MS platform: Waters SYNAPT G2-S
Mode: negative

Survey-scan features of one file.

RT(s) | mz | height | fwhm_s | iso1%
194 | 154.014 | 2.1e2 | 13 | -
195 | 271.154 | 3.4e3 | 5 | 17
195 | 385.150 | 1.6e3 | 4 | -
195 | 245.093 | 1.2e3 | 4 | -
195 | 213.077 | 1.1e3 | 3 | -
195 | 193.034 | 1.0e3 | 5 | -
195 | 168.103 | 6.2e2 | 4 | -
195 | 409.222 | 4.5e2 | 4 | -
195 | 311.150 | 4.2e2 | 6 | -
195 | 342.098 | 3.9e2 | 12 | -
195 | 284.150 | 3.4e2 | 5 | -
195 | 335.169 | 3.4e2 | 7 | -
195 | 357.082 | 3.2e2 | 7 | -
195 | 472.167 | 2.4e2 | 8 | -
196 | 113.024 | 3.5e3 | 6 | -
196 | 435.223 | 2.2e3 | 5 | 18
196 | 389.180 | 1.5e3 | 4 | 18
196 | 127.076 | 1.2e3 | 4 | -
196 | 371.095 | 1.1e3 | 5 | -
196 | 463.087 | 1.1e3 | 6 | 20
196 | 333.154 | 9.0e2 | 4 | -
196 | 212.092 | 7.4e2 | 7 | -
196 | 190.017 | 7.3e2 | 16 | -
196 | 186.114 | 6.9e2 | 7 | -
196 | 255.123 | 5.4e2 | 6 | -
196 | 523.146 | 4.0e2 | 4 | -
196 | 379.176 | 2.5e2 | 9 | -
197 | 433.114 | 4.2e3 | 6 | 28
197 | 267.029 | 2.8e3 | 6 | 19
197 | 346.131 | 9.3e2 | 7 | -
197 | 475.087 | 7.4e2 | 3 | -
197 | 455.095 | 4.7e2 | 5 | -
197 | 174.955 | 3.5e2 | 14 | -
197 | 511.052 | 3.4e2 | 5 | -
197 | 539.117 | 2.7e2 | 13 | -
197 | 299.107 | 2.6e2 | 9 | -
197 | 177.055 | 2.3e2 | 32 | -
198 | 222.077 | 4.2e3 | 23 | 14
198 | 258.134 | 2.6e3 | 5 | -
198 | 467.059 | 2.2e3 | 6 | 20
198 | 395.133 | 8.2e2 | 5 | -
198 | 407.192 | 8.2e2 | 6 | -
198 | 257.012 | 6.5e2 | 46 | -
198 | 399.128 | 4.0e2 | 19 | -
198 | 447.223 | 2.7e2 | 13 | -
200 | 224.092 | 2.4e3 | 4 | -
200 | 269.044 | 2.1e3 | 7 | 15
200 | 419.227 | 1.3e3 | 6 | -
200 | 425.181 | 7.5e2 | 9 | -
200 | 287.185 | 5.3e2 | 11 | -
200 | 463.159 | 4.6e2 | 8 | -
200 | 338.041 | 2.6e2 | 23 | -
201 | 277.129 | 3.7e3 | 6 | -
201 | 248.092 | 2.4e3 | 5 | -
201 | 383.132 | 2.2e3 | 5 | -
201 | 499.158 | 1.1e3 | 7 | -
201 | 301.144 | 1.1e3 | 7 | -
201 | 429.211 | 6.1e2 | 10 | -
201 | 508.223 | 5.5e2 | 9 | 36
201 | 539.123 | 3.8e2 | 7 | -
201 | 924.262 | 3.4e2 | 6 | -
201 | 681.199 | 2.9e2 | 11 | -
201 | 236.095 | 2.2e2 | 10 | -
202 | 461.108 | 3.4e3 | 4 | 26
202 | 204.997 | 1.7e3 | 30 | -
202 | 274.069 | 1.5e3 | 6 | -
202 | 505.172 | 1.0e3 | 4 | -
202 | 308.153 | 7.2e2 | 16 | -
202 | 738.210 | 5.3e2 | 7 | -
202 | 244.997 | 4.5e2 | 10 | -
202 | 325.091 | 3.8e2 | 8 | -
202 | 402.995 | 2.9e2 | 22 | -
203 | 113.024 | 3.3e3 | 4 | 9
203 | 497.070 | 2.6e3 | 4 | -
203 | 197.081 | 2.0e3 | 7 | -
203 | 524.153 | 2.0e3 | 4 | -
203 | 373.149 | 1.0e3 | 4 | -
203 | 308.151 | 7.3e2 | 17 | -
203 | 412.108 | 7.3e2 | 7 | -
203 | 115.003 | 7.1e2 | 4 | -
203 | 131.049 | 6.9e2 | 4 | -
203 | 205.007 | 5.7e2 | 27 | -
203 | 119.049 | 4.6e2 | 5 | -
203 | 563.175 | 4.3e2 | 3 | -
203 | 262.010 | 3.6e2 | 8 | -
203 | 179.054 | 2.3e2 | 24 | -
203 | 565.121 | 2.1e2 | 14 | -
204 | 219.068 | 1.7e3 | 5 | -
204 | 331.139 | 1.1e3 | 6 | -
204 | 336.040 | 8.0e2 | 5 | -
204 | 301.165 | 7.8e2 | 5 | -
204 | 441.175 | 7.2e2 | 6 | -
204 | 153.091 | 7.1e2 | 4 | -
204 | 449.204 | 4.5e2 | 5 | -
204 | 116.927 | 2.3e2 | 18 | -
204 | 259.993 | 2.2e2 | 14 | -
205 | 405.212 | 2.1e3 | 6 | 22
205 | 185.081 | 2.1e3 | 4 | -
205 | 435.223 | 1.8e3 | 6 | 21
205 | 459.092 | 1.5e3 | 4 | -
205 | 461.072 | 1.5e3 | 7 | 24
205 | 237.113 | 1.2e3 | 4 | -
205 | 137.097 | 1.2e3 | 4 | -
205 | 349.201 | 1.2e3 | 5 | -
205 | 388.178 | 4.7e2 | 10 | -
205 | 137.060 | 2.8e2 | 16 | -
205 | 401.015 | 2.6e2 | 14 | -
206 | 247.154 | 3.5e3 | 4 | -
206 | 168.102 | 1.8e3 | 4 | -
206 | 321.154 | 1.4e3 | 6 | -
206 | 517.160 | 1.1e3 | 8 | -
206 | 799.399 | 7.9e2 | 3 | -
206 | 282.134 | 7.2e2 | 5 | -
206 | 573.232 | 6.2e2 | 7 | -
206 | 317.197 | 4.8e2 | 10 | -
206 | 364.015 | 2.6e2 | 9 | -
206 | 632.265 | 2.3e2 | 7 | -
207 | 186.113 | 1.4e3 | 4 | -
207 | 327.108 | 9.2e2 | 8 | -
207 | 283.154 | 5.3e2 | 7 | -
207 | 507.154 | 4.8e2 | 11 | -
207 | 245.138 | 4.7e2 | 7 | -
207 | 378.082 | 3.9e2 | 8 | -
207 | 285.134 | 3.3e2 | 17 | -
207 | 150.093 | 3.1e2 | 18 | -
207 | 267.121 | 2.6e2 | 10 | -
208 | 377.144 | 2.4e3 | 6 | -
208 | 533.165 | 1.9e3 | 5 | -
208 | 265.143 | 1.9e3 | 7 | -
208 | 489.104 | 1.8e3 | 5 | -
208 | 319.140 | 1.4e3 | 5 | -
208 | 313.070 | 1.3e3 | 5 | -
208 | 407.097 | 1.3e3 | 5 | -
208 | 244.082 | 1.1e3 | 5 | -
208 | 389.181 | 6.5e2 | 13 | -
208 | 200.092 | 5.6e2 | 4 | -
208 | 877.312 | 5.6e2 | 7 | -
208 | 283.025 | 2.7e2 | 8 | -
208 | 395.137 | 2.4e2 | 7 | -
209 | 751.375 | 3.0e3 | 5 | -
209 | 141.091 | 2.0e3 | 5 | -
209 | 471.090 | 1.9e3 | 5 | -
209 | 647.231 | 1.9e3 | 4 | 31
209 | 813.367 | 1.6e3 | 4 | -
209 | 487.128 | 1.0e3 | 6 | -
209 | 246.007 | 3.0e2 | 7 | -
209 | 277.002 | 2.7e2 | 27 | -
209 | 334.092 | 2.6e2 | 11 | -
211 | 491.119 | 1.6e3 | 5 | -
211 | 207.063 | 1.0e3 | 8 | -
211 | 309.100 | 8.1e2 | 29 | -
211 | 353.033 | 7.9e2 | 26 | -
211 | 261.134 | 7.4e2 | 5 | -
211 | 256.154 | 5.4e2 | 5 | -
211 | 247.008 | 5.0e2 | 28 | -
211 | 834.293 | 3.2e2 | 7 | -
211 | 139.111 | 3.1e2 | 7 | -
212 | 835.302 | 1.3e3 | 7 | -
212 | 467.059 | 1.1e3 | 6 | -
212 | 174.955 | 5.0e2 | 18 | -
212 | 171.103 | 4.4e2 | 5 | -
212 | 130.965 | 3.4e2 | 16 | -
213 | 371.080 | 3.1e3 | 4 | -
213 | 240.123 | 1.5e3 | 6 | -
213 | 269.046 | 1.3e3 | 6 | -
213 | 450.101 | 1.0e3 | 4 | -
213 | 651.158 | 5.7e2 | 4 | -
213 | 389.143 | 5.6e2 | 8 | -
213 | 417.213 | 5.4e2 | 12 | -
213 | 419.099 | 3.7e2 | 4 | -
213 | 217.107 | 2.9e2 | 6 | -
214 | 242.139 | 4.0e3 | 4 | 12
214 | 321.155 | 2.9e3 | 6 | -
214 | 917.175 | 2.5e3 | 4 | 49
214 | 485.049 | 1.9e3 | 5 | -
214 | 380.174 | 1.3e3 | 5 | -
214 | 531.045 | 1.3e3 | 4 | -
214 | 377.196 | 1.2e3 | 17 | 32
214 | 385.092 | 8.8e2 | 4 | -
214 | 811.266 | 7.8e2 | 5 | 39
214 | 547.017 | 6.9e2 | 4 | -
214 | 165.018 | 6.9e2 | 5 | -
214 | 537.063 | 5.7e2 | 4 | -
214 | 197.081 | 5.3e2 | 5 | -
214 | 343.915 | 3.3e2 | 18 | -
214 | 857.278 | 3.3e2 | 4 | -
214 | 228.123 | 3.3e2 | 4 | -
214 | 269.175 | 3.1e2 | 8 | -
214 | 403.163 | 3.0e2 | 8 | -
215 | 246.014 | 1.0e3 | 26 | -
215 | 833.287 | 8.0e2 | 8 | -
215 | 392.183 | 7.9e2 | 9 | -
215 | 231.123 | 7.9e2 | 6 | -
215 | 508.221 | 7.1e2 | 7 | 38
215 | 422.148 | 4.5e2 | 5 | -
215 | 431.156 | 3.2e2 | 10 | -
215 | 301.055 | 2.3e2 | 30 | -
215 | 315.182 | 2.2e2 | 28 | -
215 | 244.000 | 2.1e2 | 4 | -
216 | 413.145 | 2.8e3 | 4 | -
216 | 359.134 | 2.8e3 | 4 | -
216 | 489.067 | 2.2e3 | 5 | -
216 | 273.170 | 1.1e3 | 5 | -
216 | 461.108 | 7.0e2 | 4 | -
216 | 193.050 | 6.4e2 | 22 | -
216 | 511.054 | 5.9e2 | 5 | -
216 | 285.171 | 4.3e2 | 6 | -
216 | 379.174 | 3.1e2 | 12 | -
216 | 270.135 | 2.2e2 | 7 | -
217 | 193.034 | 3.4e3 | 4 | -
217 | 324.156 | 3.4e3 | 4 | -
217 | 271.155 | 1.9e3 | 5 | -
217 | 177.095 | 1.3e3 | 4 | -
217 | 399.127 | 1.1e3 | 7 | -
217 | 371.170 | 1.0e3 | 5 | -
217 | 379.033 | 8.9e2 | 70 | -
217 | 266.994 | 4.7e2 | 11 | -
217 | 149.060 | 3.2e2 | 8 | -
217 | 299.149 | 2.6e2 | 13 | -
217 | 223.095 | 2.4e2 | 12 | -
217 | 432.194 | 2.3e2 | 4 | -
217 | 1130.436 | 2.3e2 | 4 | -
218 | 389.208 | 9.4e2 | 4 | -
218 | 455.190 | 7.6e2 | 4 | -
218 | 413.182 | 4.6e2 | 10 | -
218 | 215.128 | 3.3e2 | 8 | -
218 | 404.174 | 3.1e2 | 13 | -
218 | 343.140 | 2.6e2 | 6 | -
218 | 425.177 | 2.3e2 | 5 | -
218 | 417.170 | 2.2e2 | 14 | -
219 | 184.097 | 3.4e3 | 5 | 11
219 | 245.092 | 2.4e3 | 6 | -
219 | 273.007 | 1.7e3 | 26 | -
219 | 345.155 | 1.3e3 | 8 | -
219 | 361.150 | 1.0e3 | 6 | -
219 | 171.138 | 6.6e2 | 5 | -
219 | 362.163 | 5.7e2 | 21 | -
219 | 457.163 | 4.0e2 | 5 | -
219 | 127.076 | 2.6e2 | 7 | -
220 | 273.076 | 1.8e3 | 5 | -
220 | 198.113 | 8.6e2 | 5 | -
220 | 624.205 | 5.7e2 | 5 | -
220 | 471.088 | 3.1e2 | 9 | -
220 | 200.001 | 2.5e2 | 13 | -
222 | 636.176 | 3.2e3 | 5 | 35
222 | 485.106 | 2.7e3 | 5 | -
222 | 241.087 | 1.9e3 | 5 | -
222 | 873.201 | 1.7e3 | 4 | -
222 | 455.074 | 1.2e3 | 4 | -
222 | 227.165 | 7.0e2 | 6 | -
222 | 137.024 | 4.4e2 | 10 | -
222 | 171.102 | 3.9e2 | 14 | -
222 | 139.040 | 3.6e2 | 21 | -
222 | 157.014 | 2.8e2 | 16 | -
223 | 175.097 | 2.2e3 | 5 | -
223 | 399.166 | 1.4e3 | 6 | 20
223 | 269.045 | 1.1e3 | 6 | -
223 | 435.223 | 8.1e2 | 6 | -
223 | 297.170 | 3.7e2 | 8 | -
224 | 445.077 | 3.2e3 | 6 | 17
224 | 248.005 | 1.8e3 | 15 | 16
224 | 319.139 | 1.4e3 | 7 | -
224 | 493.091 | 1.1e3 | 5 | -
224 | 267.124 | 7.3e2 | 20 | -
224 | 477.103 | 6.9e2 | 8 | -
224 | 439.161 | 5.8e2 | 3 | -
224 | 449.203 | 5.6e2 | 10 | -
224 | 270.007 | 4.8e2 | 18 | -
224 | 283.118 | 3.0e2 | 7 | -
224 | 364.016 | 2.6e2 | 13 | -
224 | 116.928 | 2.3e2 | 16 | -
225 | 258.991 | 2.7e3 | 7 | 14
225 | 879.217 | 2.2e3 | 4 | 43
225 | 311.148 | 8.2e2 | 6 | -
225 | 344.116 | 6.9e2 | 5 | -
225 | 415.196 | 6.8e2 | 15 | -
225 | 650.152 | 6.6e2 | 4 | -
225 | 637.141 | 6.2e2 | 10 | 36
225 | 443.192 | 6.0e2 | 9 | -
225 | 489.103 | 5.5e2 | 4 | -
225 | 594.292 | 5.3e2 | 9 | -
225 | 248.096 | 5.2e2 | 11 | -
225 | 447.023 | 4.2e2 | 11 | -
225 | 421.160 | 3.9e2 | 14 | -
225 | 672.135 | 3.2e2 | 4 | 65
225 | 313.165 | 3.1e2 | 6 | -
225 | 1100.256 | 2.9e2 | 6 | -
225 | 330.101 | 2.2e2 | 9 | -
226 | 327.108 | 3.4e3 | 4 | -
226 | 409.140 | 3.2e3 | 4 | -
226 | 674.151 | 3.1e3 | 4 | 33
226 | 303.991 | 2.3e3 | 5 | -
226 | 462.052 | 1.4e3 | 4 | -
226 | 616.274 | 1.2e3 | 4 | -
226 | 668.133 | 1.0e3 | 4 | -
226 | 895.190 | 9.7e2 | 4 | -
226 | 463.057 | 9.3e2 | 4 | -
226 | 405.176 | 8.7e2 | 5 | -
226 | 306.994 | 8.5e2 | 34 | -
226 | 131.050 | 7.7e2 | 4 | -
226 | 191.019 | 6.6e2 | 13 | -
226 | 465.061 | 4.9e2 | 4 | -
226 | 204.490 | 4.5e2 | 4 | -
226 | 473.072 | 4.5e2 | 6 | -
226 | 214.965 | 2.5e2 | 20 | -
227 | 379.212 | 3.6e3 | 4 | -
227 | 383.171 | 2.7e3 | 4 | -
227 | 193.035 | 2.7e3 | 4 | -
227 | 271.061 | 2.6e3 | 6 | 14
227 | 547.145 | 2.6e3 | 5 | 29
227 | 253.119 | 1.5e3 | 3 | -
227 | 445.105 | 9.7e2 | 6 | -
227 | 469.076 | 8.8e2 | 5 | -
227 | 204.512 | 6.4e2 | 4 | -
227 | 227.128 | 5.8e2 | 5 | -
227 | 369.158 | 4.7e2 | 5 | -
227 | 395.138 | 3.9e2 | 6 | -
227 | 227.038 | 3.8e2 | 13 | -
227 | 429.176 | 3.4e2 | 5 | -
227 | 274.010 | 3.1e2 | 18 | -
227 | 215.002 | 2.4e2 | 5 | -
228 | 660.148 | 2.1e3 | 4 | -
228 | 887.200 | 1.8e3 | 5 | -
228 | 425.145 | 5.9e2 | 4 | -
228 | 1084.283 | 5.2e2 | 6 | -
228 | 241.107 | 3.4e2 | 11 | -
228 | 489.143 | 2.7e2 | 4 | -
228 | 147.044 | 2.5e2 | 11 | -
229 | 218.049 | 1.3e3 | 10 | -
229 | 269.139 | 1.1e3 | 5 | -
229 | 103.003 | 4.6e2 | 9 | -
229 | 111.008 | 3.9e2 | 14 | -
229 | 362.167 | 3.2e2 | 15 | -
229 | 205.007 | 3.1e2 | 14 | -
229 | 475.078 | 2.4e2 | 8 | -
229 | 109.029 | 2.2e2 | 16 | -
230 | 873.202 | 4.1e3 | 6 | 45
230 | 241.086 | 4.1e3 | 5 | 16
230 | 636.176 | 3.2e3 | 6 | 40
230 | 242.139 | 2.8e3 | 7 | -
230 | 807.344 | 1.9e3 | 5 | -
230 | 517.044 | 1.8e3 | 5 | 36
230 | 355.118 | 1.3e3 | 5 | -
230 | 399.108 | 1.3e3 | 6 | -
230 | 501.072 | 1.3e3 | 6 | -
230 | 121.029 | 1.2e3 | 5 | -
230 | 515.093 | 9.2e2 | 6 | -
230 | 919.199 | 6.9e2 | 5 | -
230 | 135.045 | 6.4e2 | 5 | -
230 | 447.156 | 6.3e2 | 7 | -
230 | 855.221 | 6.0e2 | 5 | -
230 | 863.205 | 6.0e2 | 5 | -
230 | 417.932 | 5.7e2 | 5 | -
230 | 417.875 | 4.1e2 | 6 | -
230 | 879.207 | 3.8e2 | 5 | -
230 | 119.050 | 3.7e2 | 12 | -
230 | 643.111 | 2.8e2 | 6 | -
230 | 284.029 | 2.6e2 | 15 | -
231 | 851.240 | 3.8e3 | 5 | 45
231 | 485.107 | 3.7e3 | 6 | 24
231 | 455.074 | 8.5e2 | 7 | -
231 | 307.133 | 8.2e2 | 10 | -
231 | 516.037 | 5.9e2 | 6 | -
231 | 339.053 | 4.5e2 | 20 | -
231 | 450.180 | 4.2e2 | 4 | -
233 | 447.129 | 3.3e3 | 5 | -
233 | 387.202 | 2.2e3 | 5 | -
233 | 245.139 | 2.1e3 | 8 | 12
233 | 801.298 | 2.1e3 | 5 | 43
233 | 257.083 | 4.9e2 | 5 | -
233 | 507.089 | 4.8e2 | 7 | -
233 | 219.050 | 2.7e2 | 6 | -
234 | 256.155 | 3.3e3 | 5 | 18
234 | 401.182 | 3.0e3 | 6 | 30
234 | 193.035 | 2.4e3 | 6 | -
234 | 186.113 | 2.4e3 | 5 | -
234 | 380.174 | 2.1e3 | 17 | 25
234 | 449.144 | 1.8e3 | 5 | -
234 | 287.149 | 1.6e3 | 6 | -
234 | 455.095 | 1.2e3 | 5 | -
234 | 451.158 | 7.3e2 | 3 | -
234 | 509.037 | 5.2e2 | 13 | -
234 | 201.113 | 3.2e2 | 5 | -
234 | 375.111 | 2.9e2 | 6 | -
234 | 266.105 | 2.5e2 | 15 | -
234 | 648.229 | 2.3e2 | 6 | -
235 | 285.181 | 2.4e3 | 4 | -
235 | 322.127 | 1.0e3 | 4 | -
235 | 403.196 | 9.8e2 | 7 | 31
235 | 448.097 | 8.1e2 | 8 | -
235 | 268.119 | 4.9e2 | 6 | -
235 | 403.104 | 4.5e2 | 4 | -
235 | 429.209 | 3.6e2 | 11 | -
235 | 241.145 | 3.4e2 | 4 | -
235 | 197.082 | 3.1e2 | 14 | -
235 | 255.124 | 2.8e2 | 9 | -
236 | 191.074 | 1.3e3 | 4 | -
236 | 336.148 | 1.2e3 | 22 | 19
236 | 174.956 | 8.4e2 | 9 | -
236 | 625.143 | 8.4e2 | 20 | 24
